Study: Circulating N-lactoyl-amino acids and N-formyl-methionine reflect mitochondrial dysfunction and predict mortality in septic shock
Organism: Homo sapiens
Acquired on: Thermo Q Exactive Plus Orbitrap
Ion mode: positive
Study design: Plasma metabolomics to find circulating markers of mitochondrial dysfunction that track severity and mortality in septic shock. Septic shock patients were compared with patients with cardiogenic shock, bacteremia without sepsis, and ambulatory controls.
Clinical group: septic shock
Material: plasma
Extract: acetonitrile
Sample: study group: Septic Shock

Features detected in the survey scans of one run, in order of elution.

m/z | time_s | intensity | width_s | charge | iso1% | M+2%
134.081 | 146 | 9.2e4 | 8 | - | - | -
149.071 | 146 | 7.9e4 | 22 | - | - | -
137.046 | 146 | 7.6e4 | 7 | - | - | -
103.039 | 146 | 7.3e4 | 15 | - | - | -
152.028 | 146 | 6.8e4 | 9 | - | - | -
148.039 | 146 | 6.3e4 | 45 | - | - | -
409.126 | 147 | 1.3e6 | 32 | 1 | 21 | 8
250.126 | 147 | 1.3e6 | 16 | 1 | 18 | -
416.316 | 147 | 1.1e6 | 23 | - | - | -
135.080 | 147 | 5.4e5 | 20 | - | - | -
350.117 | 147 | 5.1e5 | 24 | 1 | 16 | -
175.112 | 147 | 4.6e5 | 33 | - | - | -
310.111 | 147 | 3.9e5 | 25 | - | - | -
252.149 | 147 | 3.6e5 | 13 | - | - | -
429.223 | 147 | 2.9e5 | 27 | 1 | 29 | -
640.287 | 147 | 2.4e5 | 6 | 1 | 37 | -
461.144 | 147 | 2.4e5 | 32 | 1 | 34 | -
540.366 | 147 | 2.3e5 | 29 | - | - | -
109.032 | 147 | 2.0e5 | 6 | - | - | -
128.071 | 147 | 2.0e5 | 11 | - | - | -
370.204 | 147 | 1.9e5 | 24 | 1 | 23 | -
292.107 | 147 | 1.5e5 | 6 | - | - | -
484.312 | 147 | 1.3e5 | 14 | - | - | -
94.065 | 147 | 1.3e5 | 31 | - | - | -
153.091 | 147 | 1.2e5 | 28 | - | - | -
322.120 | 147 | 1.1e5 | 25 | - | - | -
328.177 | 147 | 1.1e5 | 8 | - | - | -
97.595 | 147 | 1.1e5 | 41 | - | - | -
491.153 | 147 | 1.1e5 | 11 | - | - | -
142.086 | 147 | 1.1e5 | 18 | - | - | -
328.121 | 147 | 1.1e5 | 18 | - | - | -
95.024 | 147 | 9.7e4 | 9 | - | - | -
112.051 | 147 | 9.5e4 | 9 | - | - | -
262.130 | 147 | 8.9e4 | 12 | - | - | -
385.125 | 147 | 8.8e4 | 18 | - | - | -
207.065 | 147 | 8.4e4 | 33 | - | - | -
355.263 | 147 | 8.4e4 | 5 | - | - | -
168.113 | 147 | 8.3e4 | 11 | - | - | -
662.269 | 147 | 7.8e4 | 6 | - | - | -
695.826 | 147 | 7.7e4 | 18 | - | - | -
269.117 | 147 | 6.8e4 | 7 | - | - | -
540.127 | 147 | 6.7e4 | 22 | - | - | -
238.107 | 147 | 6.5e4 | 12 | - | - | -
360.101 | 148 | 1.4e6 | 27 | 1 | 19 | -
454.292 | 148 | 8.4e5 | 22 | - | - | -
145.097 | 148 | 7.8e5 | 11 | - | - | -
412.305 | 148 | 2.4e5 | 26 | - | - | -
132.097 | 148 | 2.2e5 | 7 | - | - | -
500.275 | 148 | 1.3e5 | 19 | - | - | -
763.314 | 148 | 1.2e5 | 21 | - | - | -
495.222 | 148 | 1.2e5 | 29 | - | - | -
488.213 | 148 | 1.0e5 | 26 | - | - | -
133.108 | 148 | 7.9e4 | 9 | - | - | -
141.004 | 148 | 7.2e4 | 12 | - | - | -
388.163 | 148 | 6.5e4 | 26 | - | - | -
314.225 | 150 | 1.8e5 | 11 | - | - | -
96.044 | 152 | 1.1e6 | 11 | 1 | 6 | -
228.069 | 152 | 4.5e5 | 21 | - | - | -
184.108 | 152 | 4.2e5 | 21 | 1 | 11 | -
310.120 | 152 | 9.3e4 | 32 | - | - | -
311.114 | 152 | 7.9e4 | 19 | - | - | -
369.130 | 153 | 1.0e6 | 21 | 1 | 19 | 8
386.290 | 153 | 1.0e6 | 32 | 1 | 23 | -
302.233 | 153 | 7.4e5 | 22 | 1 | 17 | -
384.274 | 153 | 5.8e5 | 33 | - | - | -
336.217 | 153 | 5.4e5 | 22 | - | - | -
167.079 | 153 | 4.4e5 | 9 | - | - | -
74.096 | 153 | 4.3e5 | 53 | - | - | -
388.306 | 153 | 2.3e5 | 26 | - | - | -
431.202 | 153 | 2.1e5 | 14 | 1 | 24 | -
535.121 | 153 | 1.9e5 | 30 | 1 | 30 | -
165.063 | 153 | 6.5e4 | 19 | - | - | -
314.217 | 153 | 6.4e4 | 5 | - | - | -
150.058 | 154 | 8.3e5 | 5 | - | - | -
313.220 | 154 | 3.2e5 | 22 | - | - | -
305.158 | 154 | 1.9e5 | 19 | - | - | -
489.267 | 154 | 1.1e5 | 18 | - | - | -
257.100 | 155 | 8.4e4 | 14 | - | - | -
288.119 | 155 | 7.5e4 | 17 | - | - | -
158.092 | 156 | 7.9e5 | 12 | 1 | 7 | -
102.066 | 156 | 7.0e5 | 12 | - | - | -
550.171 | 156 | 3.0e5 | 12 | 1 | 26 | -
122.069 | 156 | 6.7e4 | 7 | - | - | -
493.138 | 156 | 6.6e4 | 26 | - | - | -
489.036 | 158 | 1.1e5 | 31 | - | - | -
90.037 | 158 | 1.1e5 | 14 | - | - | -
357.086 | 158 | 1.0e5 | 22 | - | - | -
310.155 | 158 | 9.1e4 | 17 | - | - | -
435.199 | 158 | 7.3e4 | 25 | - | - | -
172.040 | 159 | 8.2e5 | 11 | - | - | -
127.087 | 159 | 3.1e5 | 11 | - | - | -
114.037 | 159 | 2.6e5 | 28 | - | - | -
567.079 | 159 | 8.1e4 | 11 | - | - | -
208.111 | 159 | 6.9e4 | 9 | - | - | -
300.217 | 160 | 6.3e5 | 20 | 1 | 19 | -
548.192 | 160 | 3.0e5 | 30 | 1 | 27 | -
534.317 | 160 | 1.8e5 | 35 | 1 | 35 | -
493.168 | 160 | 1.7e5 | 28 | - | - | -
382.259 | 160 | 1.3e5 | 35 | - | - | -
337.220 | 160 | 1.2e5 | 20 | - | - | -
